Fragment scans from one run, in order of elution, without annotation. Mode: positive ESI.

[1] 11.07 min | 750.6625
M/Z | rel_int [%]
:--- | :---
693.3467 | 4
694.3484 | 2
709.3791 | 100
710.3818 | 37
711.3788 | 42
712.3818 | 20
713.3850 | 4

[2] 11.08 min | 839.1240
M/Z | rel_int [%]
:--- | :---
158.9611 | 21
226.9509 | 100
227.9548 | 22
362.9245 | 13
430.9109 | 19
498.9019 | 13
566.8871 | 24
634.8703 | 15
702.8677 | 15
772.4797 | 14

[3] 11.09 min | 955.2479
M/Z | rel_int [%]
:--- | :---
226.9504 | 21
243.9451 | 10
265.9573 | 9
428.1709 | 7
519.3572 | 14
522.5947 | 100
523.5983 | 51
524.6069 | 9
952.6037 | 7
953.6257 | 10

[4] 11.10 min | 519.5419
M/Z | rel_int [%]
:--- | :---
130.0763 | 28
270.3153 | 85
407.2363 | 35
441.2932 | 49
455.3126 | 100
477.3000 | 58
517.2358 | 31
517.3007 | 46
517.3665 | 75
517.5411 | 36

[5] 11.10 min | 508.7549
M/Z | rel_int [%]
:--- | :---
158.9634 | 63
270.3190 | 75
277.1728 | 57
302.9745 | 51
381.1855 | 57
421.2187 | 52
441.2941 | 100
506.2821 | 62
506.3287 | 52
506.5150 | 47

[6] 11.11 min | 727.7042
M/Z | rel_int [%]
:--- | :---
233.1279 | 34
252.8781 | 15
404.2383 | 18
429.1986 | 23
524.8296 | 14
531.3365 | 16
567.3151 | 48
568.3189 | 19
569.3184 | 27
725.4441 | 100

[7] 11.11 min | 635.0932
M/Z | rel_int [%]
:--- | :---
158.9637 | 56
226.9509 | 100
294.9337 | 18
362.9244 | 74
363.0706 | 14
430.9127 | 92
498.9054 | 20
569.3168 | 17
633.4235 | 19
633.4747 | 21

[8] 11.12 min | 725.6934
M/Z | rel_int [%]
:--- | :---
226.9493 | 24
233.1230 | 16
297.2436 | 18
429.2074 | 21
567.3151 | 100
568.3204 | 34
569.3081 | 29
685.4359 | 34
697.4411 | 30
722.5031 | 18

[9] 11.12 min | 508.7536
M/Z | rel_int [%]
:--- | :---
226.9475 | 36
261.1155 | 40
302.9964 | 40
422.2401 | 36
441.2981 | 93
442.2940 | 100
471.0992 | 34
506.2745 | 41
506.5463 | 57
507.2047 | 35

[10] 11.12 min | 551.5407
M/Z | rel_int [%]
:--- | :---
123.0995 | 59
197.9763 | 60
419.0815 | 57
447.9142 | 59
481.2597 | 78
482.2802 | 100
483.2974 | 70
515.8009 | 60
520.3614 | 61
549.6187 | 57

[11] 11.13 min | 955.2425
M/Z | rel_int [%]
:--- | :---
158.9642 | 9
226.9550 | 30
441.2982 | 9
455.3073 | 9
480.5209 | 13
508.5403 | 10
519.3710 | 20
522.5948 | 100
523.5997 | 33
524.6157 | 10

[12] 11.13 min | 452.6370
M/Z | rel_int [%]
:--- | :---
144.1394 | 72
184.1692 | 57
191.1823 | 53
228.2312 | 100
256.2801 | 55
296.9144 | 61
315.2042 | 66
393.2293 | 59
413.2705 | 80
418.9064 | 76

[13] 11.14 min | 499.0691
M/Z | rel_int [%]
:--- | :---
158.9658 | 20
226.9522 | 100
362.9260 | 24
430.9191 | 13
455.3121 | 59
456.3133 | 21
463.2766 | 11
495.5710 | 15
497.3064 | 12
497.3456 | 14

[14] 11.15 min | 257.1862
M/Z | rel_int [%]
:--- | :---
187.0782 | 96
189.0838 | 100
239.1503 | 98
255.0842 | 76
255.1258 | 59
255.1954 | 87

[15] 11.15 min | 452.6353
M/Z | rel_int [%]
:--- | :---
130.1563 | 44
141.1313 | 49
200.2003 | 57
228.2343 | 100
253.8813 | 58
256.2614 | 42
315.1799 | 43
317.2922 | 44
389.2904 | 41
413.2589 | 81

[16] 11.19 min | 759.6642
M/Z | rel_int [%]
:--- | :---
226.9497 | 56
233.1266 | 31
427.1884 | 48
565.3025 | 75
566.3035 | 25
567.3024 | 27
601.2780 | 100
602.2758 | 28
603.2693 | 59
733.4015 | 25

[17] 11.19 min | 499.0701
M/Z | rel_int [%]
:--- | :---
158.9640 | 14
226.9507 | 100
294.9376 | 13
362.9294 | 36
388.8546 | 14
452.4821 | 26
455.3138 | 32
456.3198 | 16
457.3328 | 16
495.5699 | 17

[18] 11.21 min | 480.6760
M/Z | rel_int [%]
:--- | :---
215.1394 | 12
229.2341 | 12
256.2637 | 68
284.2951 | 22
285.3003 | 13
401.0041 | 13
439.2789 | 14
441.2968 | 100
442.3001 | 19
443.3066 | 19

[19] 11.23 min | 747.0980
M/Z | rel_int [%]
:--- | :---
158.9894 | 3
226.9511 | 4
362.9272 | 3
431.9536 | 3
683.4311 | 3
709.3823 | 100
710.3840 | 25
710.4525 | 3
711.3828 | 18
744.8354 | 4

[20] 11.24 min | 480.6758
M/Z | rel_int [%]
:--- | :---
226.9534 | 13
228.2298 | 27
256.2649 | 39
257.2643 | 19
367.4421 | 12
399.2628 | 12
441.2986 | 100
442.3012 | 27
443.3059 | 13
478.2777 | 12

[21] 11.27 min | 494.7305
M/Z | rel_int [%]
:--- | :---
226.9525 | 100
256.2572 | 24
270.3158 | 25
363.7863 | 15
407.7962 | 19
452.4831 | 26
453.4842 | 19
455.3153 | 56
456.3190 | 43
492.3107 | 20

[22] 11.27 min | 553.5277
M/Z | rel_int [%]
:--- | :---
226.9490 | 9
254.2889 | 7
282.3095 | 8
441.2157 | 13
497.2789 | 100
498.2872 | 28
499.2866 | 10
550.6280 | 17
551.3550 | 55
551.6359 | 10

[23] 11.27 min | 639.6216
M/Z | rel_int [%]
:--- | :---
107.9705 | 50
133.9913 | 38
226.9553 | 89
283.2627 | 63
311.2967 | 56
569.3159 | 100
569.4498 | 86
570.3144 | 70
570.4517 | 45
571.4003 | 41

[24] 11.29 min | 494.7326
M/Z | rel_int [%]
:--- | :---
158.9607 | 26
175.0012 | 16
226.9518 | 79
375.7039 | 17
433.3326 | 16
455.3116 | 100
456.3096 | 32
492.3039 | 19
492.5548 | 17
493.2268 | 18

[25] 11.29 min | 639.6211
M/Z | rel_int [%]
:--- | :---
203.1153 | 31
283.2681 | 26
501.3279 | 81
537.3038 | 41
539.2996 | 27
569.3109 | 26
569.4476 | 58
570.4525 | 31
573.4080 | 24
637.3939 | 100

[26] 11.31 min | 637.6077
M/Z | rel_int [%]
:--- | :---
226.9518 | 52
283.2660 | 23
362.9258 | 29
430.9172 | 35
501.3289 | 100
502.3325 | 25
537.3084 | 39
569.4470 | 28
571.4058 | 24
573.4131 | 31

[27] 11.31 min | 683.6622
M/Z | rel_int [%]
:--- | :---
226.9508 | 94
265.9695 | 70
307.7545 | 74
460.5148 | 61
481.1679 | 51
522.5997 | 59
523.5995 | 67
613.3364 | 60
681.4160 | 100
681.4544 | 51

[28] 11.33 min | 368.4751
M/Z | rel_int [%]
:--- | :---
223.1399 | 19
226.9541 | 15
227.9688 | 16
282.3163 | 100
283.3206 | 60
297.2083 | 15
326.3419 | 78
327.3441 | 24
336.6777 | 15
365.1423 | 17

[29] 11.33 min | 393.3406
M/Z | rel_int [%]
:--- | :---
133.1019 | 32
150.0184 | 46
158.9626 | 55
168.0342 | 32
172.1184 | 44
189.0440 | 34
226.9496 | 100
265.9789 | 32
321.2941 | 34
391.1864 | 38

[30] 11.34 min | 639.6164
M/Z | rel_int [%]
:--- | :---
283.2599 | 64
393.2225 | 43
501.3284 | 100
535.4285 | 44
537.3100 | 65
538.3173 | 53
569.3065 | 70
569.4523 | 53
572.4246 | 47
637.3948 | 85

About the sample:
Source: Cyanobacteria
Mass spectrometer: maXis
Preparation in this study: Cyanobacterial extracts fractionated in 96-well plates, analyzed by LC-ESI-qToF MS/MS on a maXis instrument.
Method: LC-ESI-qToF MS/MS, maXis
Dataset: Cyanobacteria
MassIVE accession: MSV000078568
